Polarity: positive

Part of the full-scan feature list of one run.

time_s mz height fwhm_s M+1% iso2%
295 595.168 6.9e1 6 - -
295 111.512 6.1e0 5 - -
296 156.964 1.3e1 4 - -
296 141.949 2.9e1 4 - -
296 114.973 1.2e1 6 - -
296 202.943 1.2e1 6 - -
297 110.020 2.5e1 6 - -
297 130.008 1.2e1 11 - -
298 516.129 1.4e1 3 - -
299 177.055 8.6e0 5 - -
299 113.968 3.7e1 10 - -
300 130.970 8.4e1 52 - -
301 510.241 3.1e1 3 - -
301 110.016 2.2e1 3 - -
302 100.508 1.4e1 9 - -
302 662.192 1.7e1 3 - -
302 641.596 1.3e1 3 - -
303 236.941 1.0e1 4 - -
304 186.961 8.2e1 3 - -
304 145.943 7.9e0 5 - -
305 128.954 4.4e1 11 - -
306 143.971 1.2e1 4 - -
307 172.987 9.1e0 5 - -
307 101.047 7.1e0 5 - -
308 318.034 2.9e1 7 - -
308 186.964 6.5e1 10 - -
308 210.925 9.1e0 4 - -
310 141.962 5.0e1 14 - -
311 130.967 7.8e1 3 - -
311 157.998 2.2e1 3 - -
312 100.512 1.0e1 4 - -
313 110.022 3.1e1 18 - -
314 102.088 8.4e0 5 - -
315 741.224 2.0e1 5 - -
315 128.954 3.6e1 3 - -
316 861.178 7.9e1 5 - -
317 130.968 8.1e1 3 - -
317 156.973 2.2e1 3 - -
318 989.212 2.3e1 4 - -
318 129.040 1.0e1 4 - -
319 1531.236 5.5e1 4 - -
319 101.049 9.8e0 6 - -
319 515.124 5.1e1 5 - -
321 331.073 1.2e1 6 - -
322 130.972 7.8e1 5 - -
322 128.944 2.3e1 4 - -
323 130.012 1.2e1 4 - -
323 114.970 1.2e1 9 - -
323 130.969 9.0e1 16 - -
324 154.991 1.8e1 5 - -
324 186.960 6.8e1 5 - -
324 112.014 3.8e1 9 - -
325 102.015 1.4e1 5 - -
325 145.932 1.1e1 5 - -
326 113.965 4.5e1 15 - -
327 128.956 4.3e1 7 - -
327 771.215 1.7e1 3 - -
327 111.977 1.3e1 4 - -
329 113.969 4.0e1 3 - -
329 641.241 1.7e1 4 - -
329 171.989 2.0e1 3 - -
330 141.965 4.9e1 5 - -
330 853.219 1.4e1 2 - -
330 143.977 8.1e0 5 - -
332 158.003 2.7e1 5 - -
332 182.995 1.9e1 5 - -
332 111.517 1.1e1 4 - -
332 185.015 8.3e0 4 - -
333 100.510 1.4e1 9 - -
333 110.014 2.4e1 5 - -
333 803.208 1.6e1 3 - -
334 285.061 1.8e1 4 - -
334 145.929 1.1e1 3 - -
335 141.967 5.1e1 5 - -
335 666.215 3.7e1 3 - -
335 613.303 3.3e1 3 - -
336 113.967 4.7e1 5 - -
336 101.046 7.9e0 7 - -
337 187.953 9.2e0 3 - -
337 184.978 2.5e1 3 - -
337 165.974 5.1e0 3 - -
338 113.965 4.4e1 5 - -
338 110.017 3.2e1 5 - -
338 156.973 2.6e1 5 - -
341 143.956 1.2e1 4 - -
341 829.095 6.6e0 5 - -
342 102.508 7.1e0 5 - -
343 712.196 3.1e1 3 - -
343 773.274 2.3e1 5 - -
344 682.214 5.1e0 6 - -
345 154.979 2.2e1 4 - -
345 580.121 1.8e1 3 - -
345 771.222 7.1e1 3 - -
346 158.003 2.9e1 4 - -
346 172.000 2.6e1 8 - -
346 112.966 8.1e0 3 - -
346 156.968 2.2e1 5 - -
346 159.977 1.7e1 7 - -
346 110.518 6.1e0 5 - -
349 110.021 3.9e1 19 - -
349 139.026 1.2e1 4 - -
350 156.977 2.1e1 3 - -
350 129.037 8.1e0 5 - -
350 102.089 4.1e0 4 - -
351 558.185 3.5e1 4 - -
351 139.981 1.2e1 5 - -
352 186.954 7.5e1 4 - -
353 102.031 1.1e1 6 - -
353 113.969 4.5e1 5 - -
354 128.954 4.6e1 19 - -
354 100.510 1.5e1 5 - -
356 141.962 5.7e1 5 - -
356 156.976 2.4e1 4 - -
357 119.057 1.0e1 5 - -
357 156.971 2.2e1 5 - -
357 111.518 1.2e1 3 - -
359 186.960 8.5e1 6 - -
359 143.964 1.5e1 4 - -
360 131.972 7.1e0 6 - -
361 171.992 2.5e1 6 - -
361 100.509 1.7e1 4 - -
361 111.527 1.2e1 4 - -
363 110.514 5.9e0 6 - -
363 595.168 5.6e0 3 - -
363 699.175 8.3e1 2 - -
363 631.175 3.3e1 4 - -
363 353.074 2.7e1 3 - -
364 452.239 1.3e1 3 - -
365 112.014 3.8e1 3 - -
365 112.017 4.0e1 5 - -
365 156.972 2.1e1 4 - -
366 113.966 5.1e1 9 - -
366 153.960 1.1e1 5 - -
367 159.962 2.1e1 2 - -
367 184.980 2.7e1 5 - -
367 711.163 2.0e1 4 - -
367 761.185 1.2e1 5 - -
368 111.517 1.2e1 4 - -
368 145.923 1.3e1 3 - -
369 128.952 5.3e1 5 - -
369 141.960 5.3e1 5 - -
370 119.057 6.1e0 4 - -
372 171.995 2.9e1 4 - -
372 154.990 2.7e1 8 - -
372 128.949 3.5e1 4 - -
372 115.968 9.1e0 9 - -
374 165.990 1.5e1 6 - -
374 557.169 5.8e1 6 - -
374 502.151 1.2e1 4 - -
374 111.979 1.0e1 3 - -
375 112.021 4.7e1 8 - -
376 199.978 6.1e0 3 - -
376 182.990 2.9e1 4 - -
376 527.170 1.3e1 4 - -
377 110.037 1.1e1 3 - -
377 131.973 5.1e0 3 - -
378 159.972 2.3e1 6 - -
378 431.126 1.9e1 4 - -
378 114.982 1.5e1 4 - -
379 139.031 1.1e1 5 - -
379 145.927 1.2e1 7 - -
380 184.985 3.0e1 5 - -
380 128.946 2.4e1 4 - -
381 113.962 4.2e1 6 - -
381 481.294 3.5e1 4 - -
381 112.960 1.2e1 4 - -
383 112.016 5.7e1 9 - -
383 447.210 5.0e1 3 - -
384 764.845 7.7e0 4 - -
384 799.186 1.1e1 4 - -
385 128.956 4.6e1 5 - -
385 437.596 2.1e1 4 - -
385 810.260 3.8e1 2 - -
386 182.983 2.2e1 4 - -
386 186.954 5.6e1 5 - -
387 111.516 1.2e1 4 - -
388 172.986 1.3e1 7 - -
388 236.963 1.2e1 6 - -
389 140.979 1.3e1 4 - -
389 112.018 5.4e1 7 - -
389 184.990 2.8e1 4 - -
390 102.029 1.1e1 5 - -
391 111.522 1.9e1 6 - -
392 130.006 1.1e1 11 - -
393 147.973 6.1e0 5 - -
393 102.087 6.1e0 5 - -
393 117.956 5.1e0 7 - -
395 113.966 5.4e1 14 - -
395 130.013 1.4e1 4 - -
395 102.508 5.1e0 4 - -
395 149.953 2.6e1 4 - -
396 141.959 5.5e1 6 - -
396 223.991 9.7e0 5 - -
397 112.019 5.5e1 6 - -
398 729.330 9.1e0 5 - -
399 102.032 1.1e1 4 - -
399 234.956 7.1e0 3 - -
400 159.968 2.5e1 9 - -
401 156.973 2.3e1 5 - -
402 186.965 9.3e1 5 - -
402 112.515 1.2e1 7 - -
402 155.001 2.3e1 4 - -
403 156.965 2.5e1 2 - -
403 100.514 2.1e1 5 - -
403 158.004 2.9e1 5 - -
403 117.970 7.6e0 3 - -
403 1078.250 3.0e0 3 - -
404 128.953 3.9e1 9 - -
404 111.525 1.5e1 4 - -
405 159.963 2.5e1 7 - -
406 139.992 1.2e1 6 - -
406 149.939 1.2e1 6 - -
407 176.979 1.2e1 4 - -
407 143.054 8.1e0 5 - -
407 822.257 7.1e0 4 - -
407 141.962 6.8e1 9 - -
407 241.886 2.5e1 6 - -
407 210.939 9.1e0 4 - -
408 112.018 6.6e1 12 - -
408 102.030 1.5e1 6 - -
408 130.009 1.3e1 5 - -
408 282.926 7.5e0 6 - -
409 149.953 2.1e1 7 - -
409 143.960 1.5e1 6 - -
410 142.972 1.5e1 5 - -
410 158.003 2.8e1 2 - -
410 172.988 2.5e1 2 - -
411 159.969 2.6e1 4 - -
411 154.993 2.1e1 4 - -
411 153.008 6.1e0 4 - -
412 156.968 2.2e1 4 - -
412 117.932 8.0e0 7 - -
413 177.052 5.1e0 4 - -
414 129.053 1.2e1 9 - -
415 113.968 5.2e1 7 - -
415 102.028 1.3e1 3 - -
416 182.965 2.2e1 5 - -
416 155.001 2.6e1 4 - -
417 100.509 2.6e1 5 - -
417 176.965 6.1e0 6 - -
417 159.971 2.2e1 6 - -
418 143.956 1.9e1 6 - -
419 303.877 1.5e1 6 - -
419 149.956 2.0e1 6 - -
420 258.895 1.8e1 5 - -
420 128.952 3.6e1 7 - -
420 171.994 3.2e1 4 - -
420 101.505 3.0e0 6 - -
421 809.232 1.4e1 4 - -
422 141.962 6.4e1 16 - -
422 113.965 5.0e1 8 - -
423 112.516 1.2e1 7 - -
424 141.005 8.1e0 6 - -
426 102.008 8.3e0 9 - -
427 143.961 2.2e1 6 - -
427 170.979 4.1e0 4 - -
428 111.522 1.7e1 6 - -
429 156.965 2.0e1 6 - -
429 103.513 3.0e0 5 - -
429 112.019 7.6e1 18 - -
429 102.012 1.3e1 6 - -
429 117.933 1.1e1 5 - -
430 126.971 9.1e0 4 - -
431 113.017 1.0e1 5 - -
431 101.042 1.0e1 7 - -
431 676.307 8.1e0 4 - -
432 303.876 1.3e1 5 - -
433 111.521 2.4e1 4 - -
433 101.064 6.1e0 5 - -
433 199.993 1.4e1 3 - -
433 110.527 9.1e0 6 - -
434 113.968 5.4e1 6 - -
434 137.072 4.1e0 7 - -
435 110.021 5.5e1 32 - -
435 115.965 1.8e1 4 - -
435 156.973 2.2e1 5 - -
436 182.987 3.4e1 5 - -
436 158.006 3.3e1 11 - -
436 258.891 1.6e1 7 - -
436 113.011 9.2e0 7 - -
436 102.508 4.1e0 5 - -
436 112.532 1.1e1 3 - -
436 129.036 8.1e0 5 - -
437 202.966 7.3e0 5 - -
437 185.997 4.3e0 5 - -
438 187.966 1.0e1 6 - -
438 154.986 2.8e1 5 - -
438 119.055 5.1e0 3 - -
439 113.966 4.3e1 3 - -
439 154.996 2.6e1 6 - -
440 111.523 2.0e1 4 - -
440 130.008 1.1e1 6 - -
441 171.989 2.6e1 14 - -
443 102.102 5.6e0 4 - -
443 865.376 2.8e0 5 - -
444 156.967 2.7e1 5 - -
444 111.981 1.7e1 5 - -
446 113.964 4.9e1 3 - -
446 100.512 2.2e1 10 - -
446 139.991 1.3e1 5 - -
447 241.889 2.3e1 8 - -
448 112.019 6.7e1 5 - -
448 126.963 5.1e0 5 - -
448 102.518 5.1e0 5 - -
448 101.012 5.1e0 4 - -
448 141.966 6.3e1 3 - -
448 156.972 2.8e1 4 - -
448 201.014 2.4e1 5 - -
448 142.960 1.1e1 5 - -
449 114.970 8.7e0 4 - -
449 145.959 7.8e0 3 - -
449 143.034 6.1e0 5 - -
450 129.034 9.1e0 4 - -
450 110.023 5.4e1 6 - -
451 144.987 7.8e0 4 - -
451 157.051 4.8e0 5 - -
451 262.872 4.6e0 4 - -
453 156.964 2.4e1 4 - -
453 171.161 5.3e0 6 - -
453 110.512 4.1e0 6 - -
454 199.996 1.6e1 4 - -
455 201.006 1.9e1 5 - -
455 111.527 1.7e1 4 - -
456 353.234 2.1e1 5 - -
456 282.916 9.1e0 5 - -
457 112.018 6.7e1 10 - -
457 183.988 8.4e0 6 - -
457 236.944 2.4e1 5 - -
458 141.965 6.3e1 9 - -
458 100.018 9.1e0 7 - -
458 128.955 5.1e1 13 - -
459 139.023 1.6e1 4 - -
459 114.966 1.2e1 5 - -
459 110.519 1.2e1 6 - -
460 199.992 2.1e1 4 - -
460 600.294 1.2e1 2 - -
462 143.966 2.6e1 4 - -
462 153.978 9.1e0 6 - -
463 280.079 2.4e1 3 - -
463 154.990 2.9e1 5 - -
464 111.971 1.1e1 5 - -
464 182.980 2.7e1 5 - -
464 112.513 6.9e0 5 - -
465 128.965 4.1e1 6 - -
465 172.978 2.1e1 5 - -
466 171.994 3.2e1 5 - -
466 112.018 8.1e1 22 - -
466 143.051 7.1e0 4 - -
467 143.960 2.4e1 5 - -
467 169.984 2.2e1 4 - -
468 286.876 5.1e0 7 - -
468 145.950 1.4e1 5 - -
469 182.987 4.3e1 9 - -
469 236.948 2.0e1 4 - -
469 110.528 7.1e0 6 - -
469 258.888 1.6e1 5 - -
469 144.991 7.1e0 4 - -
469 151.984 6.1e0 6 - -
470 141.961 7.0e1 10 - -
473 147.960 9.0e0 7 - -
474 149.966 2.0e1 5 - -
474 140.999 1.2e1 5 - -
474 102.093 8.1e0 9 - -
474 129.056 7.1e0 3 - -
475 143.962 2.2e1 4 - -
475 145.933 2.0e1 5 - -
476 680.283 3.3e1 5 - -
477 142.988 1.0e1 5 - -
478 112.517 1.4e1 6 - -
478 100.016 9.1e0 7 - -
478 171.989 2.1e1 4 - -
478 569.332 1.4e1 4 - -
478 684.234 7.3e0 3 - -
479 141.967 5.7e1 4 - -
480 301.238 4.2e1 4 - -
480 165.984 1.4e1 5 - -
480 236.957 1.4e1 4 - -
481 110.020 6.0e1 47 - -
481 610.311 4.1e0 4 - -
481 147.960 8.5e0 4 - -
482 117.937 6.1e0 9 - -
483 241.879 2.4e1 5 - -
483 130.017 1.6e1 3 - -
483 141.964 5.6e1 3 - -
483 202.946 5.1e0 5 - -
484 154.993 3.1e1 11 - -
484 145.934 1.3e1 7 - -
484 182.974 2.9e1 4 - -
485 142.999 1.1e1 2 - -
485 140.950 9.2e0 5 - -
486 184.992 3.7e1 4 - -
486 158.017 2.7e1 4 - -
486 100.511 2.6e1 6 - -
487 236.948 2.6e1 6 - -
487 143.966 2.3e1 4 - -
487 144.985 1.1e1 6 - -
488 241.885 2.4e1 4 - -
488 195.997 7.1e0 6 - -
489 303.885 2.8e1 4 - -
489 492.786 5.1e0 3 - -
